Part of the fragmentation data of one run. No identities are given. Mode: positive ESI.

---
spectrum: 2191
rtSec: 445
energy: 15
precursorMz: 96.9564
peakList:
- {moz: 90.647, height: 100}

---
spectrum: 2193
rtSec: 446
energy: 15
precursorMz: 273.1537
peakList:
- {moz: 58.959, height: 9}
- {moz: 60.055, height: 10}
- {moz: 62.053, height: 5}
- {moz: 74.932, height: 9}
- {moz: 85.967, height: 6}
- {moz: 92.950, height: 6}
- {moz: 101.994, height: 4}
- {moz: 139.860, height: 7}
- {moz: 146.132, height: 5}
- {moz: 150.071, height: 7}
- {moz: 171.862, height: 4}
- {moz: 173.858, height: 14}
- {moz: 179.028, height: 6}
- {moz: 206.779, height: 14}
- {moz: 216.852, height: 7}
- {moz: 227.102, height: 11}
- {moz: 230.159, height: 12}
- {moz: 273.153, height: 100}

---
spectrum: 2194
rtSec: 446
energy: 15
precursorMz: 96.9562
peakList:
- {moz: 70.251, height: 100}

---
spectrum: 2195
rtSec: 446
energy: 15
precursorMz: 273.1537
peakList:
- {moz: 68.962, height: 5}
- {moz: 72.934, height: 2}
- {moz: 81.914, height: 2}
- {moz: 121.029, height: 7}
- {moz: 133.900, height: 2}
- {moz: 135.987, height: 2}
- {moz: 153.914, height: 9}
- {moz: 161.061, height: 3}
- {moz: 171.973, height: 4}
- {moz: 173.864, height: 6}
- {moz: 176.918, height: 7}
- {moz: 227.270, height: 3}
- {moz: 228.816, height: 2}
- {moz: 263.239, height: 2}
- {moz: 273.153, height: 100}

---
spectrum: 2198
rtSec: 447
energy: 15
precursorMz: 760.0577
peakList:
- {moz: 51.929, height: 23}
- {moz: 51.988, height: 23}
- {moz: 228.882, height: 23}
- {moz: 327.852, height: 29}
- {moz: 335.981, height: 21}
- {moz: 548.949, height: 37}
- {moz: 657.901, height: 37}
- {moz: 689.181, height: 25}
- {moz: 712.900, height: 100}
- {moz: 714.032, height: 58}
- {moz: 723.806, height: 26}
- {moz: 724.748, height: 20}
- {moz: 726.410, height: 37}
- {moz: 728.395, height: 75}
- {moz: 748.091, height: 23}
- {moz: 748.592, height: 27}
- {moz: 750.443, height: 51}
- {moz: 754.841, height: 69}

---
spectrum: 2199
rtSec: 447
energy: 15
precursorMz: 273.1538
peakList:
- {moz: 130.900, height: 5}
- {moz: 131.922, height: 6}
- {moz: 180.098, height: 6}
- {moz: 191.933, height: 15}
- {moz: 193.112, height: 6}
- {moz: 208.051, height: 12}
- {moz: 217.154, height: 15}
- {moz: 226.237, height: 5}
- {moz: 260.814, height: 8}
- {moz: 273.155, height: 100}

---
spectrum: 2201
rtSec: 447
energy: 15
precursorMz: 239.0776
peakList:
- {moz: 98.984, height: 19}
- {moz: 123.153, height: 13}
- {moz: 133.993, height: 34}
- {moz: 142.961, height: 100}
- {moz: 144.076, height: 25}
- {moz: 152.978, height: 13}
- {moz: 219.977, height: 18}

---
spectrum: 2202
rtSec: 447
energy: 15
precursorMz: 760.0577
peakList:
- {moz: 129.095, height: 60}
- {moz: 330.131, height: 54}
- {moz: 334.167, height: 48}
- {moz: 336.008, height: 72}
- {moz: 359.698, height: 50}
- {moz: 419.224, height: 47}
- {moz: 500.220, height: 47}
- {moz: 539.292, height: 53}
- {moz: 567.606, height: 83}
- {moz: 579.443, height: 81}
- {moz: 618.331, height: 59}
- {moz: 635.085, height: 44}
- {moz: 644.907, height: 52}
- {moz: 654.666, height: 42}
- {moz: 657.307, height: 100}
- {moz: 664.136, height: 65}
- {moz: 689.987, height: 99}
- {moz: 750.040, height: 42}

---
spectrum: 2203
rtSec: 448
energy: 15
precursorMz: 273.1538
peakList:
- {moz: 126.870, height: 3}
- {moz: 128.867, height: 2}
- {moz: 153.057, height: 3}
- {moz: 155.851, height: 2}
- {moz: 174.918, height: 2}
- {moz: 175.896, height: 2}
- {moz: 197.036, height: 3}
- {moz: 207.983, height: 6}
- {moz: 215.121, height: 2}
- {moz: 217.906, height: 32}
- {moz: 230.869, height: 5}
- {moz: 232.060, height: 2}
- {moz: 245.168, height: 4}
- {moz: 273.154, height: 100}

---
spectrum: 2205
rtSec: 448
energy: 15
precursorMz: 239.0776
peakList:
- {moz: 166.994, height: 73}
- {moz: 193.094, height: 46}
- {moz: 239.075, height: 100}

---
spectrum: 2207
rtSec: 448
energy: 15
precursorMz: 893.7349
peakList:
- {moz: 764.579, height: 36}
- {moz: 774.319, height: 40}
- {moz: 787.239, height: 35}
- {moz: 789.643, height: 100}
- {moz: 795.555, height: 37}
- {moz: 834.127, height: 41}
- {moz: 837.374, height: 42}
- {moz: 844.518, height: 34}
- {moz: 852.069, height: 34}
- {moz: 855.023, height: 45}
- {moz: 869.909, height: 35}
- {moz: 876.256, height: 54}
- {moz: 882.166, height: 34}
- {moz: 889.466, height: 35}
- {moz: 890.644, height: 40}
- {moz: 891.918, height: 50}
- {moz: 891.989, height: 37}
- {moz: 893.739, height: 63}

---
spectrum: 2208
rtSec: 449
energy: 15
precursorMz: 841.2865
peakList:
- {moz: 104.047, height: 22}
- {moz: 480.236, height: 22}
- {moz: 491.380, height: 24}
- {moz: 574.838, height: 26}
- {moz: 631.370, height: 22}
- {moz: 683.182, height: 76}
- {moz: 739.932, height: 29}
- {moz: 765.370, height: 31}
- {moz: 779.102, height: 27}
- {moz: 781.105, height: 39}
- {moz: 786.554, height: 43}
- {moz: 787.227, height: 30}
- {moz: 805.811, height: 26}
- {moz: 811.013, height: 25}
- {moz: 827.167, height: 53}
- {moz: 833.151, height: 42}
- {moz: 839.119, height: 35}
- {moz: 839.183, height: 100}

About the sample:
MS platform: Waters SYNAPT G2-S
